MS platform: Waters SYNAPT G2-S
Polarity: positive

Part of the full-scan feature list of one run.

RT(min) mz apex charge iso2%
11.85 282.277 3.2e2 - -
11.85 457.774 3.1e2 - -
11.85 241.067 2.9e2 - -
11.85 319.226 2.7e2 - -
11.85 291.233 2.7e2 - -
11.88 979.434 4.5e2 - -
11.88 77.031 4.2e2 - -
11.88 372.192 4.1e2 - -
11.88 840.333 3.8e2 - -
11.88 831.518 3.6e2 - -
11.91 335.220 4.5e2 - -
11.91 250.859 2.9e2 - -
11.95 313.217 3.9e2 - -
11.95 260.184 3.7e2 - -
11.95 839.310 3.7e2 - -
11.95 199.166 2.9e2 - -
11.95 551.346 2.3e2 - -
11.95 281.101 2.3e2 - -
11.95 305.211 2.3e2 - -
11.95 285.298 2.2e2 - -
11.95 341.197 2.1e2 - -
12.00 179.124 2.8e2 - -
12.00 172.128 1.6e2 - -
12.04 121.058 4.9e2 - -
12.04 162.097 4.4e2 - -
12.04 225.182 4.2e2 - -
12.04 107.079 4.0e2 - -
12.07 112.089 2.5e2 - -
12.07 127.973 1.8e2 - -
12.10 147.060 2.1e2 - -
12.13 430.402 3.9e2 - -
12.13 191.174 3.9e2 - -
12.13 143.975 3.6e2 - -
12.13 367.268 2.7e2 - -
12.13 668.650 2.6e2 - -
12.19 100.503 4.7e2 - -
12.19 188.089 3.4e2 - -
12.19 176.087 2.5e2 - -
12.19 244.880 2.4e2 - -
12.19 691.517 2.4e2 - -
12.19 179.101 2.3e2 - -
12.19 247.165 2.1e2 - -
12.19 195.118 2.0e2 - -
12.22 81.062 3.8e2 - -
12.22 706.533 2.4e2 - -
12.22 535.264 2.2e2 - -
12.26 109.068 4.8e2 - -
12.26 128.112 4.2e2 - -
12.26 101.957 3.6e2 - -
12.26 179.087 2.8e2 - -
12.26 164.114 2.6e2 - -
12.26 841.331 2.1e2 - -
12.28 140.988 4.6e2 - -
12.28 95.079 3.7e2 - -
12.28 146.974 3.2e2 - -
12.28 508.399 2.5e2 - -
12.28 295.203 1.9e2 - -
12.31 261.108 3.5e2 - -
12.31 373.191 2.7e2 - -
12.34 241.066 4.2e2 - -
12.34 289.216 3.8e2 - -
12.34 237.221 3.6e2 - -
12.34 109.094 2.9e2 - -
12.34 767.478 2.9e2 - -
12.34 451.175 2.0e2 - -
12.34 115.973 1.4e2 - -
12.37 591.362 4.0e2 - -
12.37 279.232 4.0e2 - -
12.37 356.302 3.3e2 - -
12.37 719.544 3.2e2 - -
12.37 395.173 2.6e2 - -
12.37 213.106 2.3e2 - -
12.43 237.181 4.5e2 - -
12.43 635.404 3.1e2 - -
12.46 550.450 5.0e2 - -
12.46 141.107 2.5e2 - -
12.46 790.614 2.5e2 - -
12.46 149.127 2.0e2 - -
12.49 247.240 5.0e2 - -
12.49 321.240 4.8e2 - -
12.49 112.088 2.9e2 - -
12.49 522.606 2.3e2 - -
12.52 425.334 4.6e2 - -
12.52 402.365 4.0e2 - -
12.52 709.598 3.4e2 - -
12.52 132.050 3.0e2 - -
12.52 133.095 2.7e2 - -
12.52 83.079 2.4e2 - -
12.54 365.143 4.2e2 - -
12.54 174.145 4.2e2 - -
12.54 121.095 3.5e2 - -
12.54 341.267 3.4e2 - -
12.57 199.145 4.2e2 - -
12.57 329.213 3.4e2 - -
12.57 295.202 3.3e2 - -
12.62 357.242 4.6e2 - -
12.62 220.153 3.4e2 - -
12.62 152.095 2.7e2 - -
12.62 684.235 2.4e2 - -
12.64 105.063 3.8e2 - -
12.64 293.209 3.7e2 - -
12.64 457.291 3.3e2 - -
12.64 729.521 3.1e2 - -
12.68 451.181 4.3e2 - -
12.68 227.125 3.4e2 - -
12.68 319.229 2.1e2 - -
12.70 577.220 4.2e2 - -
12.70 341.198 3.5e2 - -
12.70 379.227 3.3e2 - -
12.70 113.053 3.2e2 - -
12.70 156.127 3.1e2 - -
12.70 677.459 2.2e2 - -
12.73 255.208 5.0e2 - -
12.73 260.184 4.1e2 - -
12.73 313.275 4.0e2 - -
12.73 363.256 3.9e2 - -
12.73 123.071 3.8e2 - -
12.76 730.520 5.0e2 - -
12.76 282.279 4.6e2 - -
12.76 72.074 4.2e2 - -
12.76 114.085 4.0e2 - -
12.76 214.250 3.4e2 - -
12.76 848.549 3.0e2 - -
12.79 167.981 4.8e2 - -
12.79 236.162 4.0e2 - -
12.79 561.246 4.0e2 - -
12.79 350.256 3.6e2 - -
12.79 551.342 3.5e2 - -
12.79 692.516 3.4e2 - -
12.79 125.086 3.3e2 - -
12.79 263.235 2.8e2 - -
12.85 281.100 4.6e2 - -
12.85 606.482 4.3e2 - -
12.85 281.246 4.3e2 - -
12.85 322.183 3.6e2 - -
12.85 396.214 3.2e2 - -
12.88 760.609 4.6e2 - -
12.88 158.090 4.3e2 - -
12.88 275.236 3.9e2 - -
12.88 430.397 3.4e2 - -
12.88 68.042 2.9e2 - -
12.92 931.790 4.7e2 - -
12.92 752.616 4.3e2 - -
12.92 108.048 4.3e2 - -
12.92 133.968 3.0e2 - -
12.95 717.583 4.5e2 - -
12.95 615.466 4.4e2 - -
12.95 393.304 3.8e2 - -
12.95 195.156 3.3e2 - -
12.95 314.219 2.9e2 - -
12.95 160.081 2.7e2 - -
12.95 381.184 2.6e2 - -
12.95 138.966 2.5e2 - -
12.98 354.287 4.4e2 - -
12.98 138.974 4.3e2 - -
12.98 610.201 4.3e2 - -
12.98 119.054 3.4e2 - -
12.98 79.990 3.2e2 - -
12.98 675.544 3.1e2 - -
12.98 178.128 2.8e2 - -
12.98 414.278 2.7e2 - -
12.98 191.087 2.5e2 - -
13.02 365.208 4.9e2 - -
13.02 142.984 4.1e2 - -
13.02 413.297 3.7e2 - -
13.02 373.187 3.6e2 - -
13.02 371.225 3.1e2 - -
13.02 707.476 2.6e2 - -
13.02 397.279 2.5e2 - -
13.07 164.098 4.8e2 - -
13.07 249.183 3.9e2 - -
13.07 716.577 3.7e2 - -
13.07 171.095 3.5e2 - -
13.07 115.973 3.4e2 - -
13.07 246.861 3.2e2 - -
13.07 526.445 3.2e2 - -
13.07 522.610 3.2e2 - -
13.07 203.125 3.1e2 - -
13.07 285.242 3.1e2 - -
13.07 241.115 3.0e2 - -
13.11 145.949 4.7e2 - -
13.11 613.077 4.5e2 - -
13.11 136.068 4.3e2 - -
13.11 789.643 3.8e2 - -
13.11 152.097 3.6e2 - -
13.11 72.074 3.1e2 - -
13.11 575.262 2.7e2 - -
13.14 140.989 5.0e2 - -
13.14 701.434 4.8e2 - -
13.14 355.072 4.6e2 - -
13.14 693.519 2.9e2 - -
13.17 69.987 4.1e2 - -
13.17 230.244 3.7e2 - -
13.21 665.537 4.3e2 - -
13.21 733.586 3.7e2 - -
13.21 482.413 2.9e2 - -
13.21 281.050 2.7e2 - -
13.26 215.124 4.2e2 - -
13.26 68.042 4.1e2 - -
13.26 399.312 4.0e2 - -
